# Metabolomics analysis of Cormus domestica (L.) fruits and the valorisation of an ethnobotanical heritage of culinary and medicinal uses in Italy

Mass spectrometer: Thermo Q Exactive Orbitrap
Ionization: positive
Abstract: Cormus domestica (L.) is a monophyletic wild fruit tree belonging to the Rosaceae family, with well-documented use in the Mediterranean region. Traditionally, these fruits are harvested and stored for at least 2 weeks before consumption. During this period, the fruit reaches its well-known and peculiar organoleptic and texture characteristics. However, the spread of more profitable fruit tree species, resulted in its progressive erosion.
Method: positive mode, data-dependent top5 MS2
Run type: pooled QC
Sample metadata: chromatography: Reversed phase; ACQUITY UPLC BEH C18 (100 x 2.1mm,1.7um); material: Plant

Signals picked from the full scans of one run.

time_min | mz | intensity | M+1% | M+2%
10.48 | 170.154 | 1.5e6 | - | -
10.48 | 156.138 | 1.4e6 | - | -
10.48 | 227.125 | 1.4e6 | - | -
10.48 | 438.220 | 1.2e6 | - | -
10.48 | 431.349 | 1.0e6 | - | -
10.48 | 505.386 | 6.5e5 | - | -
10.49 | 93.054 | 1.2e6 | - | -
10.49 | 407.313 | 6.6e5 | - | -
10.49 | 107.070 | 5.6e5 | - | -
10.49 | 141.090 | 5.5e5 | - | -
10.51 | 438.379 | 4.0e6 | - | -
10.51 | 394.352 | 3.6e6 | - | -
10.51 | 351.250 | 2.3e6 | - | -
10.51 | 350.326 | 1.9e6 | - | -
10.51 | 377.326 | 1.8e6 | - | -
10.51 | 151.096 | 1.5e6 | - | -
10.51 | 195.123 | 9.6e5 | - | -
10.51 | 387.253 | 9.4e5 | - | -
10.51 | 422.384 | 8.3e5 | - | -
10.51 | 615.487 | 7.2e5 | - | -
10.51 | 413.287 | 6.4e5 | - | -
10.51 | 333.300 | 5.6e5 | - | -
10.52 | 531.386 | 6.8e6 | 27 | -
10.52 | 575.412 | 4.7e6 | 33 | -
10.52 | 482.405 | 3.6e6 | 29 | -
10.52 | 619.438 | 2.8e6 | 47 | -
10.52 | 570.457 | 2.7e6 | 29 | -
10.52 | 433.365 | 2.6e6 | 31 | -
10.52 | 277.214 | 2.4e6 | - | -
10.52 | 663.465 | 1.8e6 | - | -
10.52 | 326.245 | 1.2e6 | - | -
10.52 | 707.491 | 1.1e6 | 51 | -
10.52 | 421.352 | 7.2e5 | - | -
10.52 | 465.378 | 6.9e5 | - | -
10.52 | 421.329 | 6.6e5 | - | -
10.52 | 369.261 | 5.7e5 | - | -
10.53 | 409.266 | 8.1e5 | - | -
10.54 | 526.431 | 3.8e6 | 29 | -
10.54 | 352.216 | 2.8e6 | - | -
10.54 | 297.279 | 2.3e6 | - | -
10.54 | 461.360 | 1.7e6 | 27 | -
10.54 | 658.509 | 1.4e6 | 31 | -
10.54 | 353.230 | 1.2e6 | - | -
10.54 | 325.235 | 1.1e6 | - | -
10.54 | 439.381 | 9.6e5 | - | -
10.54 | 371.162 | 8.0e5 | - | -
10.54 | 751.517 | 6.5e5 | - | -
10.56 | 614.483 | 1.9e6 | - | -
10.56 | 702.536 | 8.2e5 | - | -
10.58 | 353.341 | 2.0e6 | - | -
10.58 | 323.255 | 1.2e6 | - | -
10.58 | 499.128 | 8.6e5 | - | -
10.58 | 339.157 | 7.0e5 | - | -
10.60 | 522.355 | 6.3e6 | 30 | -
10.60 | 544.337 | 4.3e6 | - | -
10.60 | 351.250 | 2.4e6 | - | -
10.60 | 441.282 | 1.5e6 | - | -
10.60 | 537.355 | 9.5e5 | - | -
10.60 | 383.277 | 6.7e5 | - | -
10.61 | 353.229 | 1.1e6 | - | -
10.61 | 431.279 | 8.5e5 | - | -
10.61 | 352.262 | 6.6e5 | - | -
10.61 | 428.802 | 5.5e5 | - | -
10.63 | 306.279 | 3.2e6 | 22 | -
10.63 | 339.250 | 1.4e6 | - | -
10.63 | 769.506 | 7.9e5 | - | -
10.64 | 637.428 | 2.4e6 | 39 | -
10.64 | 368.425 | 2.4e6 | - | -
10.64 | 681.454 | 2.0e6 | - | -
10.64 | 501.331 | 1.8e6 | 25 | -
10.64 | 417.297 | 1.6e6 | - | -
10.64 | 282.221 | 1.5e6 | 23 | -
10.64 | 141.958 | 1.4e6 | - | -
10.64 | 725.480 | 1.2e6 | - | -
10.64 | 312.259 | 1.1e6 | - | -
10.64 | 676.499 | 7.5e5 | - | -
10.64 | 643.526 | 5.9e5 | - | -
10.65 | 479.349 | 4.9e6 | - | -
10.65 | 549.376 | 3.5e6 | 32 | -
10.65 | 505.349 | 3.3e6 | 31 | -
10.65 | 593.402 | 3.3e6 | 32 | -
10.65 | 294.219 | 3.3e6 | - | -
10.65 | 461.323 | 2.9e6 | 27 | -
10.65 | 191.179 | 2.9e6 | 13 | -
10.65 | 544.420 | 1.3e6 | - | -
10.65 | 588.446 | 1.2e6 | - | -
10.65 | 632.473 | 1.1e6 | - | -
10.65 | 500.394 | 1.0e6 | - | -
10.65 | 467.297 | 9.2e5 | - | -
10.67 | 405.333 | 3.4e6 | - | -
10.67 | 401.266 | 2.9e6 | - | -
10.67 | 457.367 | 2.9e6 | 36 | -
10.67 | 449.360 | 2.8e6 | 24 | -
10.67 | 295.263 | 1.1e6 | - | -
10.67 | 316.261 | 1.0e6 | - | -
10.67 | 537.375 | 7.4e5 | - | -
10.68 | 379.283 | 1.1e6 | - | -
10.68 | 177.164 | 8.1e5 | - | -
10.68 | 411.361 | 7.9e5 | - | -
10.68 | 281.246 | 6.3e5 | - | -
10.69 | 325.271 | 5.0e6 | 19 | -
10.69 | 445.365 | 2.8e6 | - | -
10.69 | 220.934 | 2.6e6 | - | -
10.71 | 501.375 | 5.7e6 | 26 | -
10.71 | 290.245 | 4.8e6 | - | -
10.71 | 545.401 | 3.9e6 | 30 | -
10.71 | 589.427 | 2.6e6 | 29 | -
10.71 | 540.446 | 1.8e6 | - | -
10.71 | 496.420 | 1.8e6 | - | -
10.71 | 408.368 | 1.7e6 | - | -
10.71 | 633.454 | 1.5e6 | 43 | -
10.71 | 452.394 | 1.5e6 | 24 | -
10.71 | 364.342 | 9.9e5 | - | -
10.71 | 628.499 | 8.6e5 | - | -
10.71 | 151.096 | 7.2e5 | - | -
10.71 | 391.341 | 7.0e5 | - | -
10.72 | 268.263 | 5.9e6 | - | -
10.72 | 301.252 | 4.5e6 | - | -
10.72 | 584.472 | 1.1e6 | - | -
10.72 | 111.080 | 7.5e5 | - | -
10.72 | 340.931 | 7.2e5 | - | -
10.72 | 171.149 | 5.9e5 | - | -
10.73 | 247.242 | 4.6e6 | - | -
10.73 | 76.064 | 4.6e6 | - | -
10.73 | 341.353 | 4.4e6 | - | -
10.73 | 313.320 | 4.1e6 | - | -
10.73 | 394.193 | 3.7e6 | - | -
10.73 | 440.236 | 3.6e6 | - | -
10.73 | 382.203 | 3.5e6 | - | -
10.73 | 434.218 | 3.3e6 | - | -
10.73 | 350.253 | 3.2e6 | - | -
10.73 | 382.279 | 3.1e6 | - | -
10.73 | 484.325 | 2.7e6 | - | -
10.73 | 502.206 | 2.1e6 | - | -
10.73 | 73.239 | 2.1e6 | - | -
10.73 | 384.204 | 1.9e6 | - | -
10.73 | 383.204 | 1.6e6 | - | -
10.73 | 574.535 | 1.4e6 | - | -
10.73 | 678.483 | 7.5e5 | - | -
10.73 | 349.234 | 6.7e5 | - | -
10.73 | 143.031 | 5.9e5 | - | -
10.73 | 249.157 | 5.7e5 | - | -
10.73 | 86.060 | 5.5e5 | - | -
10.74 | 356.279 | 2.5e6 | - | -
10.74 | 475.375 | 1.1e6 | - | -
10.74 | 186.045 | 6.7e5 | - | -
10.76 | 447.344 | 2.2e6 | - | -
10.77 | 141.958 | 1.2e6 | - | -
10.78 | 347.256 | 1.6e6 | - | -
10.80 | 325.211 | 6.5e6 | - | -
10.80 | 319.194 | 3.8e6 | - | -
10.81 | 249.185 | 5.6e6 | - | -
10.81 | 361.234 | 4.8e6 | 24 | -
10.81 | 483.380 | 3.1e6 | - | -
10.81 | 384.310 | 1.4e6 | - | -
10.81 | 265.179 | 1.1e6 | - | -
10.81 | 400.305 | 7.3e5 | - | -
10.81 | 281.245 | 6.2e5 | - | -
10.82 | 308.294 | 5.7e6 | - | -
10.82 | 441.252 | 2.0e6 | - | -
10.82 | 374.326 | 1.7e6 | - | -
10.82 | 395.255 | 1.7e6 | - | -
10.82 | 447.269 | 1.6e6 | - | -
10.82 | 309.276 | 6.4e5 | - | -
10.84 | 466.534 | 2.3e6 | - | -
10.84 | 509.360 | 2.3e6 | - | -
10.84 | 377.302 | 1.0e6 | - | -
10.85 | 228.195 | 6.0e6 | 14 | -
10.85 | 250.177 | 4.2e6 | - | -
10.85 | 424.282 | 8.4e5 | 43 | -
10.85 | 473.396 | 6.2e5 | - | -
10.85 | 236.162 | 5.9e5 | - | -
10.86 | 104.107 | 4.5e6 | - | -
10.86 | 573.146 | 1.1e6 | - | -
10.88 | 475.412 | 1.4e6 | - | -
10.88 | 503.406 | 6.9e5 | - | -
10.89 | 406.328 | 1.7e6 | - | -
10.89 | 141.958 | 1.3e6 | - | -
10.89 | 377.211 | 1.0e6 | - | -
10.89 | 149.006 | 6.6e5 | - | -
10.90 | 323.255 | 2.6e6 | - | -
10.90 | 305.245 | 1.2e6 | - | -
10.92 | 408.308 | 5.4e6 | - | -
10.92 | 228.195 | 3.0e6 | - | -
10.93 | 379.318 | 2.8e6 | - | -
10.94 | 417.370 | 2.9e6 | 33 | -
10.96 | 349.271 | 2.0e6 | - | -
10.97 | 429.276 | 1.3e6 | - | -
10.97 | 141.958 | 1.2e6 | - | -
10.97 | 408.347 | 9.4e5 | - | -
10.97 | 436.378 | 7.2e5 | - | -
10.98 | 471.365 | 1.4e6 | - | -
10.98 | 447.380 | 1.3e6 | - | -
10.98 | 491.407 | 8.0e5 | - | -
11.00 | 508.581 | 1.7e6 | - | -
11.00 | 427.339 | 1.4e6 | - | -
11.00 | 383.313 | 1.2e6 | - | -
11.00 | 162.992 | 1.1e6 | - | -
11.04 | 279.159 | 5.9e6 | 16 | -
11.04 | 475.236 | 5.3e6 | 32 | -
11.04 | 121.028 | 1.9e6 | - | -
11.04 | 499.202 | 1.8e6 | - | -
11.04 | 167.033 | 1.7e6 | - | -
11.04 | 478.388 | 1.5e6 | - | -
11.05 | 455.268 | 5.3e6 | - | -
11.05 | 259.190 | 3.2e6 | - | -
11.05 | 143.070 | 1.4e6 | - | -
11.05 | 479.234 | 1.4e6 | - | -
11.06 | 432.368 | 4.3e6 | - | -
11.06 | 430.389 | 4.0e6 | - | -
11.06 | 400.341 | 2.8e6 | - | -
11.06 | 402.358 | 2.3e6 | - | -
11.06 | 273.206 | 1.1e6 | - | -
11.06 | 101.060 | 9.9e5 | - | -
11.09 | 561.412 | 5.1e6 | - | -
11.09 | 649.464 | 4.3e6 | - | -
11.09 | 149.006 | 5.8e5 | - | -
11.10 | 517.386 | 4.2e6 | - | -
11.10 | 536.612 | 2.0e6 | - | -
11.10 | 338.341 | 1.4e6 | - | -
11.10 | 548.612 | 8.9e5 | - | -
11.12 | 449.289 | 5.9e6 | 29 | -
11.12 | 487.245 | 9.8e5 | - | -
11.12 | 407.313 | 7.4e5 | - | -
11.17 | 141.958 | 1.4e6 | - | -
11.18 | 429.333 | 6.5e5 | - | -
11.20 | 324.326 | 4.4e6 | - | -
11.20 | 346.308 | 3.3e6 | - | -
11.20 | 116.981 | 6.2e5 | - | -
11.20 | 140.068 | 5.9e5 | - | -
11.21 | 149.006 | 6.9e5 | - | -
11.25 | 350.341 | 1.4e6 | - | -
11.26 | 312.326 | 1.8e6 | - | -
11.26 | 334.308 | 1.8e6 | - | -
11.27 | 478.388 | 2.2e6 | 33 | -
11.27 | 464.373 | 1.7e6 | 36 | -
11.27 | 457.271 | 1.7e6 | 28 | -
11.27 | 831.574 | 7.5e5 | 52 | -
11.27 | 492.404 | 7.1e5 | - | -
11.27 | 859.605 | 6.8e5 | 57 | -
11.27 | 509.285 | 6.1e5 | - | -
11.30 | 141.958 | 1.0e6 | - | -
11.31 | 579.422 | 2.0e6 | - | -
11.31 | 162.991 | 1.0e6 | - | -
11.34 | 297.279 | 6.4e5 | - | -
11.35 | 455.313 | 3.9e6 | 26 | -
11.35 | 433.330 | 8.2e5 | - | -
11.38 | 206.071 | 1.2e6 | - | -
11.38 | 149.006 | 8.1e5 | - | -
11.42 | 485.359 | 7.9e5 | - | -
11.42 | 149.018 | 7.8e5 | - | -
11.43 | 162.991 | 9.5e5 | - | -
11.45 | 425.360 | 1.0e6 | - | -
11.49 | 427.378 | 6.4e6 | 29 | -
11.49 | 465.334 | 2.5e6 | - | -
11.49 | 444.404 | 2.3e6 | - | -
11.49 | 472.436 | 1.7e6 | - | -
11.50 | 352.357 | 2.3e6 | - | -
11.50 | 374.339 | 2.0e6 | - | -
11.50 | 162.991 | 9.5e5 | - | -
11.51 | 407.349 | 1.7e6 | - | -
11.51 | 225.034 | 1.2e6 | - | -
11.51 | 205.057 | 8.6e5 | - | -
11.54 | 469.328 | 3.6e6 | 30 | -
11.54 | 447.344 | 3.2e6 | 25 | -
11.54 | 433.365 | 2.6e6 | - | -
11.57 | 394.346 | 3.5e6 | - | -
11.57 | 141.958 | 1.2e6 | - | -
11.59 | 441.333 | 2.2e6 | - | -
11.61 | 304.300 | 1.3e6 | - | -
11.62 | 162.991 | 9.2e5 | - | -
11.66 | 149.007 | 8.9e5 | - | -
11.67 | 149.018 | 6.2e5 | - | -
11.68 | 162.991 | 1.1e6 | - | -
11.71 | 149.023 | 1.6e6 | - | -
11.71 | 469.328 | 1.4e6 | - | -
11.74 | 610.183 | 4.5e6 | 52 | -
11.76 | 116.982 | 7.4e5 | - | -
11.78 | 659.521 | 8.6e5 | - | -
11.78 | 691.548 | 6.3e5 | - | -
11.82 | 177.980 | 2.7e6 | - | -
11.84 | 657.506 | 1.0e6 | 50 | -
11.86 | 645.542 | 6.7e5 | 49 | -
11.90 | 191.031 | 5.5e5 | - | -
11.91 | 116.990 | 5.9e5 | - | -
11.94 | 684.202 | 2.3e6 | - | -
11.95 | 149.023 | 1.4e6 | - | -
12.02 | 637.368 | 7.2e6 | 41 | -
12.02 | 592.457 | 5.1e6 | 41 | -
12.02 | 585.355 | 4.7e6 | 36 | -
12.02 | 620.488 | 2.9e6 | - | -
12.02 | 631.351 | 1.6e6 | - | -
12.02 | 305.138 | 1.6e6 | - | -
12.02 | 705.355 | 1.5e6 | - | -
12.02 | 193.013 | 1.3e6 | - | -
12.02 | 337.164 | 1.1e6 | - | -
12.02 | 959.657 | 1.1e6 | - | -
12.02 | 939.688 | 8.2e5 | - | -
12.03 | 708.511 | 2.1e6 | - | -
12.03 | 736.542 | 2.1e6 | 48 | -
12.04 | 663.453 | 6.4e6 | 43 | -
12.04 | 722.526 | 5.7e6 | 45 | -
12.04 | 513.370 | 3.0e6 | - | -
12.04 | 492.441 | 2.6e6 | - | -
12.07 | 172.988 | 7.5e5 | - | -
12.08 | 149.023 | 1.8e6 | - | -
12.08 | 149.006 | 8.6e5 | - | -
12.10 | 877.724 | 3.3e6 | 62 | 26
12.10 | 917.698 | 1.7e6 | 71 | -
12.10 | 297.196 | 1.3e6 | - | -
12.10 | 907.771 | 9.5e5 | - | -
12.10 | 141.958 | 9.4e5 | - | -
12.10 | 896.769 | 8.0e5 | 61 | -
12.10 | 116.982 | 6.3e5 | - | -
12.11 | 463.448 | 1.3e6 | - | -
12.12 | 659.521 | 6.7e5 | - | -
12.14 | 902.728 | 5.7e6 | - | -
12.14 | 149.023 | 1.4e6 | - | -
12.14 | 893.698 | 5.7e5 | 56 | -
12.15 | 908.775 | 7.3e5 | - | -
12.15 | 116.990 | 6.5e5 | - | -
12.16 | 758.568 | 3.1e6 | - | -
12.16 | 780.550 | 2.2e6 | - | -
12.16 | 716.522 | 2.1e6 | - | -
12.16 | 141.958 | 8.9e5 | - | -
12.23 | 149.018 | 8.0e5 | - | -
12.23 | 267.032 | 5.7e5 | - | -
12.24 | 227.954 | 1.0e6 | - | -
12.26 | 387.056 | 7.7e5 | - | -
12.26 | 231.047 | 5.7e5 | - | -
12.28 | 141.958 | 8.2e5 | - | -
12.28 | 135.002 | 5.8e5 | - | -
12.31 | 80.948 | 7.8e5 | - | -
12.35 | 634.875 | 9.8e5 | - | -
12.35 | 628.858 | 8.8e5 | - | -
12.39 | 899.708 | 6.1e5 | 81 | -
12.39 | 516.850 | 5.6e5 | - | -
12.40 | 903.740 | 6.8e6 | 65 | 20
12.40 | 149.023 | 1.7e6 | - | -
12.40 | 919.714 | 1.5e6 | 58 | -
12.40 | 245.115 | 8.3e5 | - | -
12.40 | 116.982 | 5.5e5 | - | -
12.41 | 272.944 | 1.2e6 | - | -
12.41 | 130.122 | 7.2e5 | - | -
12.41 | 449.287 | 5.5e5 | - | -
12.43 | 341.157 | 9.0e5 | - | -
12.48 | 838.637 | 5.6e5 | - | -
12.52 | 225.109 | 1.8e6 | - | -
12.52 | 103.131 | 1.3e6 | - | -
12.52 | 382.872 | 8.4e5 | - | -
12.52 | 172.988 | 5.8e5 | - | -
12.54 | 131.162 | 1.4e6 | - | -
12.56 | 116.143 | 3.6e6 | - | -
12.56 | 217.104 | 2.1e6 | - | -
12.56 | 242.284 | 1.7e6 | - | -
12.56 | 237.146 | 9.9e5 | - | -
12.57 | 424.896 | 2.6e6 | - | -
12.57 | 249.157 | 6.8e5 | - | -
12.58 | 204.957 | 1.6e6 | - | -
12.58 | 197.114 | 6.2e5 | - | -
12.60 | 498.901 | 2.1e6 | - | -
12.60 | 702.863 | 9.0e5 | - | -
12.60 | 108.081 | 8.4e5 | - | -
12.62 | 173.042 | 1.0e6 | - | -
12.64 | 356.909 | 3.3e6 | - | -
12.64 | 302.144 | 2.3e6 | - | -
12.64 | 380.875 | 1.4e6 | - | -
12.64 | 590.550 | 7.1e5 | - | -
12.65 | 548.503 | 6.0e6 | 37 | -
12.65 | 430.913 | 3.3e6 | - | -
12.65 | 576.535 | 3.3e6 | 44 | -
12.65 | 560.503 | 2.1e6 | - | -
12.65 | 475.414 | 1.9e6 | - | -
12.65 | 492.884 | 1.7e6 | - | -
12.65 | 566.888 | 1.5e6 | - | -
12.65 | 107.049 | 1.1e6 | - | -
12.65 | 172.988 | 7.0e5 | - | -
12.66 | 281.048 | 3.3e6 | - | -
12.66 | 213.146 | 1.9e6 | - | -
12.66 | 141.138 | 8.9e5 | - | -
12.66 | 696.846 | 7.2e5 | - | -
12.68 | 128.143 | 7.3e5 | - | -
12.68 | 116.990 | 6.8e5 | - | -
12.68 | 853.724 | 6.3e5 | - | -
12.68 | 349.183 | 5.5e5 | - | -
12.69 | 255.156 | 1.7e6 | - | -
12.70 | 312.888 | 3.9e6 | - | -
12.70 | 560.871 | 1.4e6 | - | -
12.70 | 305.157 | 9.2e5 | - | -
12.70 | 183.062 | 7.9e5 | - | -
12.71 | 129.052 | 5.9e6 | - | -
12.71 | 641.511 | 5.4e6 | 42 | -
12.71 | 362.926 | 4.3e6 | - | -
12.71 | 171.099 | 3.6e6 | - | -
12.71 | 173.078 | 2.5e6 | - | -
12.71 | 239.161 | 1.7e6 | - | -
12.71 | 253.141 | 1.6e6 | - | -
12.71 | 187.057 | 9.8e5 | - | -
12.71 | 120.102 | 9.7e5 | - | -
12.71 | 229.141 | 8.4e5 | - | -
